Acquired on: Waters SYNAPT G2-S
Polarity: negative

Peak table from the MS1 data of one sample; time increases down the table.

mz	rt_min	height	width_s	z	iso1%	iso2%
537.156	5.93	1.3e3	16	-	-	-
486.251	5.93	1.2e3	23	-	-	-
439.191	5.93	1.1e3	28	-	-	-
432.198	5.93	1.0e3	35	-	-	-
408.170	5.93	8.9e2	50	-	-	-
469.199	5.93	8.2e2	27	-	-	-
271.152	5.99	5.9e3	23	-	-	-
273.074	5.99	5.7e3	20	-	-	-
319.208	5.99	3.8e3	20	-	-	-
529.161	5.99	3.8e3	28	1	44	-
345.137	5.99	3.4e3	39	-	-	-
447.086	5.99	3.2e3	20	-	-	-
515.182	5.99	2.5e3	32	-	-	-
447.123	5.99	2.4e3	23	-	-	-
601.220	5.99	2.2e3	32	-	-	-
421.178	5.99	1.8e3	47	-	-	-
419.129	5.99	1.8e3	39	-	-	-
688.309	5.99	1.7e3	32	-	-	-
445.145	5.99	1.3e3	90	-	-	-
313.162	5.99	1.3e3	86	-	-	-
334.171	5.99	1.1e3	28	-	-	-
542.202	5.99	1.1e3	20	-	-	-
397.179	6.06	3.8e3	24	1	40	-
633.281	6.06	3.0e3	16	-	-	-
449.172	6.06	2.8e3	36	-	-	-
711.213	6.06	2.7e3	32	-	-	-
427.189	6.06	2.6e3	75	-	-	-
301.068	6.06	2.6e3	83	-	-	-
462.232	6.06	2.3e3	28	-	-	-
339.138	6.06	2.0e3	23	-	-	-
495.159	6.06	1.8e3	20	-	-	-
725.196	6.06	1.1e3	32	-	-	-
435.157	6.06	1.1e3	63	-	-	-
207.064	6.06	9.8e2	44	-	-	-
257.079	6.06	9.5e2	23	-	-	-
434.215	6.12	5.7e3	23	1	31	-
307.115	6.12	5.2e3	16	-	-	-
265.142	6.12	5.1e3	24	-	-	-
399.195	6.12	3.7e3	28	-	-	-
181.049	6.12	3.5e3	40	-	-	-
351.048	6.12	2.5e3	31	-	-	-
417.148	6.12	1.9e3	36	-	-	-
443.184	6.12	1.8e3	55	-	-	-
325.067	6.12	1.8e3	43	-	-	-
557.191	6.12	1.8e3	52	-	-	-
269.080	6.12	1.6e3	31	-	-	-
476.250	6.12	1.5e3	20	-	-	-
677.233	6.12	1.5e3	35	-	-	-
679.248	6.12	1.4e3	55	-	-	-
526.173	6.12	1.0e3	20	-	-	-
425.210	6.12	1.0e3	43	-	-	-
433.107	6.19	5.0e3	16	-	-	-
505.257	6.19	4.8e3	28	-	-	-
598.267	6.19	4.5e3	28	-	-	-
427.226	6.19	3.3e3	32	-	-	-
555.306	6.19	3.2e3	20	-	-	-
289.162	6.19	3.0e3	31	-	-	-
303.084	6.19	2.4e3	31	-	-	-
301.105	6.19	2.4e3	51	-	-	-
403.227	6.19	1.9e3	40	-	-	-
339.175	6.19	1.9e3	40	-	-	-
403.142	6.19	1.9e3	47	-	-	-
432.166	6.19	1.8e3	44	-	-	-
499.150	6.19	1.4e3	28	-	-	-
358.130	6.19	1.3e3	28	-	-	-
479.216	6.19	1.3e3	31	-	-	-
575.167	6.19	1.2e3	36	-	-	-
573.236	6.19	1.1e3	24	-	-	-
371.225	6.25	5.3e3	23	-	-	-
695.218	6.25	5.2e3	16	-	-	-
709.199	6.25	3.3e3	20	1	48	-
579.225	6.25	2.9e3	44	-	-	-
411.140	6.25	2.8e3	31	-	-	-
368.175	6.25	2.6e3	44	-	-	-
573.181	6.25	2.4e3	28	-	-	-
691.188	6.25	2.0e3	23	-	-	-
367.077	6.25	1.5e3	47	-	-	-
357.186	6.25	1.5e3	107	-	-	-
337.126	6.25	1.4e3	28	-	-	-
739.207	6.25	1.1e3	16	-	-	-
351.081	6.33	5.9e3	15	-	-	-
387.143	6.33	3.3e3	36	-	-	-
399.102	6.33	1.4e3	28	-	-	-
429.243	6.33	1.4e3	28	-	-	-
393.148	6.33	1.1e3	74	-	-	-
314.205	6.39	5.1e3	24	-	-	-
353.029	6.39	4.3e3	24	-	-	-
373.135	6.39	3.1e3	12	-	-	-
225.112	6.39	2.9e3	20	-	-	-
357.093	6.39	2.8e3	75	-	-	-
535.302	6.39	2.6e3	31	-	-	-
413.209	6.39	2.6e3	56	-	-	-
539.146	6.39	1.6e3	36	-	-	-
343.116	6.39	1.6e3	55	-	-	-
540.188	6.39	1.3e3	55	-	-	-
243.122	6.45	5.9e3	20	-	-	-
297.074	6.45	5.0e3	24	-	-	-
525.167	6.45	4.5e3	35	-	-	-
265.142	6.45	4.2e3	15	-	-	-
541.163	6.45	3.4e3	32	-	-	-
